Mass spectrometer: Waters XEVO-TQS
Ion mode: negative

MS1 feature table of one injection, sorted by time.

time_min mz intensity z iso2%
3.34 326.113 2.1e6 - -
3.34 256.526 1.9e6 - -
3.34 134.503 1.9e6 - -
3.38 311.005 1.3e7 - -
3.38 310.941 1.1e7 - -
3.38 324.833 1.0e7 - -
3.38 310.813 8.7e6 - -
3.38 311.390 7.3e6 - -
3.38 450.366 6.8e6 - -
3.38 450.045 6.7e6 - -
3.38 449.853 6.3e6 - -
3.38 449.981 6.2e6 - -
3.38 312.222 5.5e6 - -
3.38 449.789 5.5e6 - -
3.38 478.467 5.4e6 - -
3.38 284.438 4.9e6 - -
3.38 478.403 4.8e6 - -
3.38 477.955 4.6e6 - -
3.38 451.134 4.5e6 - -
3.38 256.334 4.0e6 - -
3.38 478.531 3.7e6 - -
3.38 339.557 3.2e6 - -
3.38 129.765 3.2e6 - -
3.38 62.091 3.0e6 - -
3.38 129.893 3.0e6 - -
3.38 325.921 2.6e6 - -
3.43 116.640 1.2e7 - -
3.43 450.237 9.1e6 - -
3.43 449.917 8.3e6 - -
3.43 324.705 7.4e6 - -
3.43 310.621 7.4e6 - -
3.43 178.614 7.3e6 - -
3.43 450.109 7.2e6 - -
3.43 339.237 6.7e6 - -
3.43 338.917 6.1e6 - -
3.43 339.045 5.8e6 - -
3.43 255.630 5.3e6 - -
3.43 256.206 4.8e6 - -
3.43 338.725 4.8e6 - -
3.43 282.582 4.3e6 - -
